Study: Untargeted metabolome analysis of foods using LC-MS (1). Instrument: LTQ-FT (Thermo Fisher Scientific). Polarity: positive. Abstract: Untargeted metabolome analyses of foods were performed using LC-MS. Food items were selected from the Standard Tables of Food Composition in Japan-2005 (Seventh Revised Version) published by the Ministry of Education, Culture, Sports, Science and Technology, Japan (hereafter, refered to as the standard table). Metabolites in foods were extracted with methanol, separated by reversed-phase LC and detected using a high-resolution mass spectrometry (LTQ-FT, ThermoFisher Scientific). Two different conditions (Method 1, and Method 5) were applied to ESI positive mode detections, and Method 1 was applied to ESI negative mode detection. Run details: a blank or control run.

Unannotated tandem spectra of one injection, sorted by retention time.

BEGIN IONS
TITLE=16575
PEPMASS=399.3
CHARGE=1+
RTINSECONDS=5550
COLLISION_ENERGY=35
382.4 26
381.3 100
362.9 13
353.2 24
352.1 12
338.5 5
314.9 9
297.1 4
284.4 11
283.3 23
277.1 9
274.0 17
262.0 4
249.2 6
244.9 8
242.1 5
205.2 11
172.9 10
124.9 19
END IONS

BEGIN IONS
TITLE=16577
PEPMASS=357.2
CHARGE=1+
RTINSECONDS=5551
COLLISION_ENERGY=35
341.3 100
303.5 2
269.2 2
265.3 9
251.2 33
247.2 7
218.4 2
187.1 3
END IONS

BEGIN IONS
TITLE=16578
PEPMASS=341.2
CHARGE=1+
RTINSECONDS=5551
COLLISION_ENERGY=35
323.3 100
305.1 14
300.6 4
292.1 8
271.4 7
267.1 6
257.3 7
247.2 5
241.1 4
211.3 3
205.4 5
187.1 11
174.0 5
172.8 6
148.8 2
123.1 2
121.1 10
107.2 3
99.0 6
END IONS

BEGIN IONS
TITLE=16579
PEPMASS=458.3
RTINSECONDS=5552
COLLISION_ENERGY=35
441.3 100
440.1 69
430.2 22
426.4 25
420.6 77
413.6 33
409.2 16
405.0 30
389.3 42
370.1 16
366.7 25
364.3 20
327.4 55
324.2 60
304.2 16
283.1 54
262.3 41
241.8 20
206.4 13
132.9 22
END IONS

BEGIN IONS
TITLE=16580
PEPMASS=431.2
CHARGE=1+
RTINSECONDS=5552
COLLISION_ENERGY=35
413.3 31
412.2 23
397.3 100
371.0 54
358.3 27
331.0 31
329.5 19
321.6 21
311.8 52
311.2 49
299.2 84
287.1 12
283.3 12
248.2 29
242.3 35
235.2 29
181.0 18
169.0 29
165.3 60
146.7 9
END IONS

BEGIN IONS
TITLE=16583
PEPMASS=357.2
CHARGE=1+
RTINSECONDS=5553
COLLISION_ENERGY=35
342.1 3
341.2 100
323.2 3
315.2 4
265.2 14
251.2 26
247.5 5
233.4 4
222.1 2
201.1 3
187.1 3
END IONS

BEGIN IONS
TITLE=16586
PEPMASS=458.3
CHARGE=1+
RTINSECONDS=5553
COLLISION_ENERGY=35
458.0 91
441.2 19
440.4 100
432.1 35
428.4 13
424.3 11
422.5 21
409.2 24
408.0 15
405.2 16
391.0 34
389.1 7
371.4 7
370.6 21
359.6 7
355.5 47
346.3 27
329.2 44
306.2 21
279.5 50
240.8 29
229.2 18
207.6 11
206.2 35
196.9 13
161.1 26
156.7 9
END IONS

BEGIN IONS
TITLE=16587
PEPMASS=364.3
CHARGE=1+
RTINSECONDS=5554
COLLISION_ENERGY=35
355.8 12
347.1 80
346.0 100
336.2 9
328.6 56
323.0 15
320.3 17
315.0 24
302.2 14
295.2 12
290.2 10
289.3 7
275.7 12
270.0 14
252.3 7
230.2 18
215.4 7
213.2 9
211.1 23
202.8 15
196.8 9
173.3 9
171.2 10
165.0 7
148.6 7
147.0 13
135.2 23
128.0 12
END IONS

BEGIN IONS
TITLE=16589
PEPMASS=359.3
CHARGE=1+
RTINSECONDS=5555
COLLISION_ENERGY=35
341.2 100
265.3 6
251.3 27
247.1 6
233.3 3
121.0 3
END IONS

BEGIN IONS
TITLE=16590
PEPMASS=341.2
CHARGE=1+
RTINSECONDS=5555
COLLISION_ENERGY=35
332.4 2
323.3 100
305.3 3
281.3 2
247.2 3
211.3 2
203.1 2
173.0 5
159.1 3
156.9 3
149.1 3
143.0 3
108.9 2
END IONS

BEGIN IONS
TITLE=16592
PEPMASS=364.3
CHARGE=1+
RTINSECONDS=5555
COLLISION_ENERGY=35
347.2 100
346.2 83
333.4 66
328.5 49
320.8 51
320.0 63
292.8 22
288.4 36
165.1 30
137.3 35
113.1 20
END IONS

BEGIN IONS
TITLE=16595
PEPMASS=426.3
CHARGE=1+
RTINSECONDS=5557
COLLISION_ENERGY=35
409.2 14
408.5 100
407.8 46
391.1 42
373.1 26
357.0 29
338.9 22
287.0 14
185.1 12
173.2 13
END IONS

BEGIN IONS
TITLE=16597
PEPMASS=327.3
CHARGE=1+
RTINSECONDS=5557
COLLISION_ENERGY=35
311.2 9
310.2 100
304.0 4
297.1 24
281.8 4
279.3 10
272.4 3
214.3 3
161.1 2
157.0 6
148.1 3
143.7 3
END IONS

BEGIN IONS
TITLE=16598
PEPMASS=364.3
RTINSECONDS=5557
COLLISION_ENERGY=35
347.2 29
346.1 100
329.1 58
326.5 21
323.0 35
316.1 20
310.9 25
308.1 12
300.6 8
297.3 10
295.1 8
293.4 40
280.2 21
277.2 8
275.0 11
264.3 10
213.1 19
198.9 14
185.3 29
176.9 65
166.9 14
155.3 16
153.1 13
149.1 18
147.2 23
124.8 27
122.5 12
113.1 29
END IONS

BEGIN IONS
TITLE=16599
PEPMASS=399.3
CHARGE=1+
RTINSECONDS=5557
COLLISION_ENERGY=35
382.2 23
381.3 100
368.2 12
363.3 29
358.5 12
355.5 13
353.3 12
341.1 4
313.4 6
312.3 10
311.3 17
306.7 5
296.8 9
289.2 14
277.0 11
269.3 8
263.3 5
255.4 6
251.3 9
235.3 18
234.4 6
231.5 7
228.0 16
213.1 14
182.3 6
141.2 13
132.1 5
123.4 5
END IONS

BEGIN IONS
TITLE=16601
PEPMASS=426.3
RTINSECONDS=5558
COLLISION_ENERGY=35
411.7 19
408.3 58
407.7 10
399.0 24
391.2 81
389.9 10
385.7 36
366.1 55
360.5 24
354.3 20
342.2 16
339.2 40
336.0 39
324.1 14
321.2 17
319.5 58
283.6 21
281.5 100
249.2 16
227.3 17
222.0 8
175.1 25
146.7 9
END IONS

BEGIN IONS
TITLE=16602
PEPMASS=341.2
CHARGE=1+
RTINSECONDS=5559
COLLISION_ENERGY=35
328.1 3
325.3 100
324.5 13
299.4 4
297.2 4
293.6 6
289.1 6
284.3 3
272.9 8
269.3 5
255.3 8
249.4 5
247.3 6
214.6 7
213.3 3
210.8 9
207.5 12
195.1 10
145.1 11
123.0 3
109.2 3
END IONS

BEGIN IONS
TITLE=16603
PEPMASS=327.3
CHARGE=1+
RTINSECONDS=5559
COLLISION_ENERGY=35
311.0 9
310.2 100
297.8 2
297.1 38
293.3 3
288.5 3
282.3 3
279.1 11
268.7 3
250.2 5
241.2 3
228.1 7
214.2 9
183.2 2
143.9 2
END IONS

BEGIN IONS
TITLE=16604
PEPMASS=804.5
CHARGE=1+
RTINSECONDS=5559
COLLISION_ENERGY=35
787.3 100
743.5 6
719.0 7
683.4 5
681.4 8
595.1 11
549.4 9
444.6 21
443.0 3
393.2 5
329.0 15
311.2 16
END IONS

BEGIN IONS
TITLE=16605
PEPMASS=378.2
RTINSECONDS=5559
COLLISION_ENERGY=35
361.3 41
360.4 87
342.8 100
311.1 8
289.0 7
288.4 15
261.9 11
221.1 17
211.1 17
145.0 13
144.2 14
END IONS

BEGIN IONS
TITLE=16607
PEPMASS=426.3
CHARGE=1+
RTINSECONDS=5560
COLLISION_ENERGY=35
409.9 8
409.1 3
408.3 100
398.2 5
396.2 10
395.1 8
393.0 9
391.6 3
389.8 10
386.0 5
385.0 3
368.1 4
362.4 2
357.3 6
339.2 7
336.2 9
315.3 4
309.4 5
301.4 6
298.3 7
263.2 6
244.0 6
242.1 5
224.4 4
159.2 5
155.1 4
121.2 3
END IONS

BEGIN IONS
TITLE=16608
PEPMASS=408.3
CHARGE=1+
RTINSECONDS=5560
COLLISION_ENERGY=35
391.2 29
390.3 100
376.9 6
372.6 14
362.1 8
359.2 26
355.3 9
351.3 16
341.5 3
315.4 9
313.1 8
288.1 8
272.3 25
267.2 5
263.1 3
259.3 9
247.0 12
238.2 5
227.2 6
219.2 9
205.3 7
203.1 3
187.2 16
177.1 11
163.2 11
161.0 4
END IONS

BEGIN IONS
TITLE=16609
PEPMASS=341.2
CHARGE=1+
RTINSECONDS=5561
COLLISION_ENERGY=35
325.2 100
323.4 2
311.6 2
307.0 9
301.3 3
293.6 2
241.4 4
206.8 3
191.4 3
174.9 3
135.1 2
122.9 2
111.2 3
END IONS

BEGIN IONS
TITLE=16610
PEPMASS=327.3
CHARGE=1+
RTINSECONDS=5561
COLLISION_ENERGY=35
311.3 18
310.2 100
300.4 4
297.2 38
292.4 14
279.2 34
263.3 4
258.1 5
252.2 3
250.0 3
241.1 6
240.0 3
228.1 8
227.2 20
226.2 8
214.4 12
213.3 6
209.2 6
201.3 2
199.7 3
186.1 8
185.3 4
172.1 3
171.1 3
157.1 2
144.1 4
134.8 3
131.1 2
END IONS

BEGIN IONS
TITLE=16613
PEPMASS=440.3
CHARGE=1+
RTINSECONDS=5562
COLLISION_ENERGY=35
422.3 100
409.2 4
405.1 20
394.7 9
391.3 15
389.1 7
387.0 14
367.4 8
365.5 17
358.0 15
355.4 7
352.9 19
351.4 9
337.4 9
309.0 8
268.9 4
252.4 4
245.1 4
209.3 5
182.9 5
175.1 16
163.3 11
161.2 8
159.2 5
146.9 3
END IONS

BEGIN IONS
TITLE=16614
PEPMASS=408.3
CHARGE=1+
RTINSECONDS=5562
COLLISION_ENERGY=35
391.2 100
390.4 54
362.0 26
358.7 29
355.0 52
343.2 66
341.5 56
310.2 46
287.1 28
277.3 13
213.2 55
196.8 21
177.4 31
159.2 12
134.2 22
END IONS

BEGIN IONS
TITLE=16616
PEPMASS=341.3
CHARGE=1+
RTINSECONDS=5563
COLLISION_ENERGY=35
325.3 100
307.3 18
301.7 3
300.9 2
298.4 4
286.2 3
281.8 4
267.0 6
256.2 6
249.1 3
213.1 4
209.3 4
198.9 2
175.3 5
171.3 3
158.7 3
150.9 2
122.8 2
118.8 3
END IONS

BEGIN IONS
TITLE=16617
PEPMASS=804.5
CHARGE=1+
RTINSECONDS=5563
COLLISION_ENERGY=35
787.3 100
769.7 24
699.2 92
597.3 29
419.1 50
393.6 41
385.0 24
329.1 27
325.1 85
END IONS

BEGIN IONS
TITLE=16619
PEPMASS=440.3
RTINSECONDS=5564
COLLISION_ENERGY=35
422.1 98
394.1 48
371.6 85
337.3 100
257.3 99
189.6 84
END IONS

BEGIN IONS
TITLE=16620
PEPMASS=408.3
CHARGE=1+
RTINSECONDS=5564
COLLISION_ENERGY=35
390.8 49
371.8 16
367.2 62
359.3 49
341.1 42
326.6 19
318.9 19
316.3 17
299.0 22
287.4 14
286.6 16
251.8 100
229.4 38
183.3 30
179.0 14
166.8 65
END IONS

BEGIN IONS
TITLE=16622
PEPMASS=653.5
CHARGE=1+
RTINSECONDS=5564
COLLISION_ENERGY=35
635.7 100
630.9 11
612.0 9
592.2 5
586.5 5
443.4 11
437.1 8
429.3 3
425.8 4
419.6 3
407.3 8
400.7 12
387.3 6
383.1 5
369.3 8
333.4 4
265.3 22
END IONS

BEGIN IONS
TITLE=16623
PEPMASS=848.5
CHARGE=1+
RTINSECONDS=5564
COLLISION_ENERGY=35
832.2 6
831.3 100
830.2 10
813.4 14
810.8 5
787.4 14
784.7 3
743.1 20
727.3 22
724.9 8
699.5 9
684.9 6
639.3 5
637.0 7
623.2 3
566.6 10
551.7 14
505.3 6
502.7 22
489.2 6
475.9 7
459.2 12
428.7 6
417.0 34
394.7 15
372.4 7
313.1 3
311.4 14
END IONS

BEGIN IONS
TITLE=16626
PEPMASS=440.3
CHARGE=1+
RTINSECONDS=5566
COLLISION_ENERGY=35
422.6 18
421.7 24
394.3 17
386.9 14
366.5 15
348.1 9
337.3 18
291.0 11
279.4 17
253.3 13
187.0 8
175.2 21
131.2 100
120.5 42
END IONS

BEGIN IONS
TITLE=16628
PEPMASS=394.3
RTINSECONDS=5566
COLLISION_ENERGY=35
377.1 73
376.1 100
358.7 27
345.0 11
339.8 9
336.5 21
331.2 5
322.1 4
313.2 24
308.1 12
272.9 19
253.2 30
242.1 5
197.2 12
193.0 12
181.0 7
154.2 7
151.1 8
150.1 10
END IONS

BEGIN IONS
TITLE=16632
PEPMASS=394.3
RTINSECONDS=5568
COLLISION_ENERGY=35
377.4 28
376.2 100
371.8 71
359.3 33
354.6 27
345.2 30
331.0 55
325.6 82
320.1 13
219.3 36
END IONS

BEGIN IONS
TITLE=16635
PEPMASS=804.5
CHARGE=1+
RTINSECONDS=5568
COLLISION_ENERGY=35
787.4 85
786.7 84
714.3 35
683.1 30
437.1 35
372.9 17
309.2 39
267.2 100
END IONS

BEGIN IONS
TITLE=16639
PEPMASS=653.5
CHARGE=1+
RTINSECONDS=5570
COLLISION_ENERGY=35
635.5 100
611.7 34
599.4 10
443.6 37
401.2 17
388.7 26
363.3 4
229.1 14
END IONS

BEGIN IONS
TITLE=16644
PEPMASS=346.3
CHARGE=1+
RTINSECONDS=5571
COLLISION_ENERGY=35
329.2 25
328.3 100
315.0 5
311.0 24
305.1 15
303.3 5
297.3 4
293.3 10
275.5 3
274.8 6
269.1 3
268.3 4
267.6 4
253.0 6
249.1 4
241.1 6
233.2 4
227.0 4
223.1 3
214.8 6
212.8 4
197.0 10
181.2 12
169.1 3
154.5 8
151.0 7
137.1 7
113.1 8
END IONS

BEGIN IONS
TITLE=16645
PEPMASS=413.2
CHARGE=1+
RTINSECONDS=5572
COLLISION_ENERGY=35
405.7 22
397.2 19
395.6 32
394.9 100
385.1 32
382.3 37
381.6 14
377.4 33
367.4 35
355.3 62
325.3 27
324.3 26
301.4 33
297.5 42
291.3 67
276.2 45
270.8 37
269.9 20
261.9 26
255.3 13
241.2 15
227.8 18
220.2 22
213.2 24
179.6 27
143.1 14
134.4 30
100.3 16
END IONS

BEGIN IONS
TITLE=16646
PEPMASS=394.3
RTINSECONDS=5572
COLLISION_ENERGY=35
377.2 77
359.7 100
359.0 69
334.3 73
323.2 40
322.5 86
251.8 50
236.1 77
198.9 86
END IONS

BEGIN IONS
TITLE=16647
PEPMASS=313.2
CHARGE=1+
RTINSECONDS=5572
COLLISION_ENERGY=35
305.9 4
297.2 100
295.9 8
283.2 3
280.1 2
279.0 5
264.8 5
146.3 10
141.0 5
END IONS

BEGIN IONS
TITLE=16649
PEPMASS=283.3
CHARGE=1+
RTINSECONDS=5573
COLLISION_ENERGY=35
265.3 100
255.3 3
247.2 33
239.1 7
227.2 4
225.1 19
223.2 3
211.1 2
205.1 7
198.9 2
194.8 6
176.9 6
171.0 3
155.8 2
155.0 3
135.0 8
121.1 3
115.0 8
111.2 3
109.1 2
101.1 4
97.0 6
95.1 3
83.0 3
END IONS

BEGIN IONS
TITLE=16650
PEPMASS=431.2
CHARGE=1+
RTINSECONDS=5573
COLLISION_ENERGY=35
415.2 25
413.3 100
397.5 35
395.5 12
370.4 31
367.2 13
359.5 12
343.6 47
331.4 19
325.4 12
321.1 20
315.2 14
313.3 16
307.2 19
303.3 18
297.6 38
294.0 14
287.5 16
281.1 33
261.3 17
259.2 24
233.2 13
231.0 14
222.8 40
215.2 15
204.9 11
152.8 20
136.0 12
END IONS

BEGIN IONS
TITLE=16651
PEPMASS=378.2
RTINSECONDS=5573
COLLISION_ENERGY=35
361.2 40
359.9 100
328.9 8
322.4 11
314.7 13
312.6 29
277.4 21
253.3 25
241.2 8
209.2 8
165.3 11
132.7 9
END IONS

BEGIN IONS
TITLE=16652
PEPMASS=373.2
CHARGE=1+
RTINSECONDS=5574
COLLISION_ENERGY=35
356.7 10
355.2 100
338.5 13
327.3 5
301.3 3
296.0 6
285.2 6
283.7 6
281.2 23
279.2 8
265.2 10
255.3 8
243.4 5
241.6 4
239.1 7
224.9 4
211.1 7
205.2 8
198.3 3
187.2 5
185.0 4
183.2 3
170.1 4
157.2 6
146.9 3
145.1 4
133.2 7
116.8 5
END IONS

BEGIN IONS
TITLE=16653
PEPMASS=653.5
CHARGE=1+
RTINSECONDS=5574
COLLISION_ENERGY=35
637.7 2
635.6 100
625.9 8
616.8 6
609.2 5
607.0 2
592.9 5
591.7 9
583.4 2
579.5 2
539.8 3
523.2 5
521.4 2
495.3 2
460.9 3
443.6 13
439.3 3
422.3 2
407.3 5
406.7 3
403.6 3
401.2 2
389.4 4
387.2 4
383.0 4
377.2 5
265.2 8
259.1 2
END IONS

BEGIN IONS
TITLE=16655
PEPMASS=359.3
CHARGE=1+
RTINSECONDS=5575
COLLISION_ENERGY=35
350.0 3
341.2 100
269.7 3
265.4 8
253.4 2
251.4 22
247.1 3
239.5 2
151.4 3
END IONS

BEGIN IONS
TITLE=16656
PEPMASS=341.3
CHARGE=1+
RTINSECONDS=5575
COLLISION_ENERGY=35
323.3 100
305.3 7
279.2 3
247.3 4
245.4 4
211.0 4
193.3 2
187.1 4
169.0 4
159.2 3
149.1 2
147.1 3
145.3 5
120.9 4
END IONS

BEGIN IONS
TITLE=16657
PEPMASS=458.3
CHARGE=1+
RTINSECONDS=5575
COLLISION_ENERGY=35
441.3 49
440.1 100
428.0 7
427.2 30
423.2 19
421.9 9
412.5 6
409.1 18
408.1 9
395.2 15
389.9 6
387.2 12
381.1 8
352.1 6
349.3 7
348.3 6
325.8 23
296.7 11
293.0 7
279.4 6
263.1 13
257.1 8
225.1 7
222.9 7
211.4 10
190.9 13
178.0 6
155.3 5
END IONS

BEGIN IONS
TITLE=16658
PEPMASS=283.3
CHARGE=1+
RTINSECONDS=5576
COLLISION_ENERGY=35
266.2 5
265.2 100
255.7 4
247.2 57
239.3 8
225.1 20
219.1 3
207.1 4
199.2 2
193.4 3
191.2 8
170.3 2
168.9 9
167.3 3
165.1 10
163.0 4
151.0 7
149.2 6
142.9 3
137.1 2
135.0 8
122.8 3
121.0 8
114.9 10
100.9 15
99.2 3
96.9 4
95.0 3
END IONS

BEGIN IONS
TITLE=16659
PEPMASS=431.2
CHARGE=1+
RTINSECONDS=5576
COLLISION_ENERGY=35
414.1 9
413.1 100
399.1 15
397.2 52
396.3 11
389.0 14
387.3 9
373.5 8
372.6 33
357.2 8
339.3 20
323.2 19
321.0 28
317.1 10
315.3 22
301.3 11
291.9 15
281.4 10
278.9 8
277.4 8
271.8 7
270.2 12
256.1 10
253.2 11
252.1 10
239.2 10
231.1 7
213.2 9
END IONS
